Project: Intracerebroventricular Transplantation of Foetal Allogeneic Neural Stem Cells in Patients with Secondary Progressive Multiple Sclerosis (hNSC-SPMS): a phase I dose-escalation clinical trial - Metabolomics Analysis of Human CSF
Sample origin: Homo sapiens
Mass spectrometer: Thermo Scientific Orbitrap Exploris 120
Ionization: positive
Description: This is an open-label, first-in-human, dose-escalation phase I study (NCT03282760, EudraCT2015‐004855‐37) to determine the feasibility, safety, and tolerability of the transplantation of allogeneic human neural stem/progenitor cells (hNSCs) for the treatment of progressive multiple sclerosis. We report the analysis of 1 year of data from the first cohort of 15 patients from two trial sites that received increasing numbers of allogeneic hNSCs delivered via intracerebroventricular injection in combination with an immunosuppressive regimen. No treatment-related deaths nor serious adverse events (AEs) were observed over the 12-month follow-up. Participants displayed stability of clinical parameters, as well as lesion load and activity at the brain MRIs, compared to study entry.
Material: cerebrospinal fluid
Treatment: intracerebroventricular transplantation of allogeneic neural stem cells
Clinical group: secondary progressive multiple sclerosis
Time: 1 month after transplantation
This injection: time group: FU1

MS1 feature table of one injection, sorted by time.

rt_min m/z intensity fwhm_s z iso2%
3.85 247.9434 7.0e4 2 - -
3.86 150.0142 3.2e5 9 - -
3.86 182.9618 2.3e5 8 - -
3.86 448.1171 1.2e5 8 - -
3.86 374.0975 1.1e5 1 - -
3.86 480.1573 1.4e5 2 - -
3.87 102.5094 6.5e5 4 - -
3.87 594.1582 3.0e5 13 - -
3.87 132.0037 2.7e5 9 - -
3.87 111.5302 2.0e5 3 - -
3.87 89.0027 1.1e5 2 - -
3.87 92.0061 8.5e4 3 - -
3.87 101.0116 1.2e5 1 - -
3.88 119.0294 3.3e5 2 - -
3.88 160.0055 9.4e4 2 - -
3.88 131.0351 2.6e5 1 - -
3.88 206.0205 1.1e5 2 - -
3.88 173.0301 4.8e5 10 - -
3.88 891.5795 2.7e5 5 - -
3.88 955.1909 2.5e5 5 - -
3.88 338.3419 1.1e5 13 - -
3.88 277.8602 1.0e5 2 - -
3.89 174.9534 4.7e5 4 - -
3.89 318.8866 3.4e5 5 - -
3.89 786.8655 2.1e5 3 - -
3.89 890.7138 1.7e5 3 - -
3.89 213.9829 1.5e5 4 - -
3.89 199.0294 1.4e5 16 - -
3.89 743.1510 1.2e5 3 - -
3.89 190.0714 9.4e4 17 - -
3.89 131.9298 1.9e5 3 - -
3.89 785.9243 1.8e5 4 - -
3.89 786.5708 1.8e5 2 - -
3.89 170.9610 1.4e5 3 - -
3.89 836.2295 1.2e5 2 - -
3.90 891.5131 4.0e5 2 - -
3.90 835.9197 3.0e5 4 - -
3.90 411.0939 8.2e4 5 - -
3.90 835.7944 3.0e5 5 - -
3.90 834.9194 2.4e5 4 - -
3.90 954.1207 2.2e5 2 - -
3.90 953.9051 1.3e5 4 - -
3.90 835.6057 1.3e5 3 - -
3.91 835.9800 4.4e5 1 - -
3.91 955.1199 3.0e5 1 - -
3.91 891.7810 2.7e5 2 - -
3.91 786.8062 2.3e5 4 - -
3.91 835.8566 2.0e5 4 - -
3.91 954.9053 2.0e5 2 - -
3.91 786.6286 1.9e5 1 - -
3.91 786.7466 1.6e5 2 - -
3.91 119.0294 1.5e5 4 - -
3.91 707.1695 1.0e5 4 - -
3.91 140.9617 8.4e4 3 - -
3.91 133.9747 7.7e4 8 - -
3.91 282.9104 3.0e5 5 - -
3.91 955.0491 2.7e5 3 - -
3.91 786.9238 2.7e5 2 - -
3.91 165.9942 1.1e5 8 - -
3.91 110.0089 1.0e5 6 - -
3.91 889.5759 7.0e4 2 - -
3.92 955.2633 1.9e5 7 - -
3.92 891.3134 1.8e5 4 - -
3.92 241.8839 1.4e5 4 - -
3.92 745.1543 6.7e4 2 - -
3.92 539.1471 6.2e4 6 - -
3.92 835.7307 3.2e5 1 - -
3.92 954.0486 2.4e5 3 - -
3.92 890.4463 2.0e5 5 - -
3.92 818.0367 1.2e5 1 - -
3.92 143.9968 8.0e4 5 - -
3.92 153.9934 7.7e4 6 - -
3.92 834.8569 2.4e5 4 - -
3.92 890.3790 2.3e5 5 - -
3.92 955.4063 2.1e5 5 - -
3.92 890.3125 1.6e5 2 - -
3.92 834.7306 1.3e5 2 - -
3.92 954.2630 1.2e5 3 - -
3.92 535.1704 8.9e4 5 - -
3.93 112.5196 3.0e5 1 - -
3.93 786.6890 2.5e5 3 - -
3.93 954.1932 2.0e5 6 - -
3.93 890.7796 1.2e5 4 - -
3.93 610.1846 9.4e4 9 - -
3.93 834.9833 9.1e4 2 - -
3.93 121.9580 8.0e4 5 - -
3.94 953.9772 2.1e5 5 - -
3.94 955.4792 1.3e5 2 - -
3.94 91.0277 9.8e4 10 - -
3.94 224.9918 6.3e4 6 - -
3.94 141.9951 6.2e4 2 - -
3.94 631.1932 8.1e4 8 - -
3.94 271.9166 7.4e4 7 - -
3.95 786.9239 1.7e5 2 - -
3.95 890.8473 1.6e5 1 - -
3.95 174.9567 5.5e4 2 - -
3.95 113.5280 6.1e4 3 - -
3.95 537.1667 5.3e4 1 - -
3.96 702.2141 8.9e4 31 - -
3.96 107.5176 8.8e4 2 - -
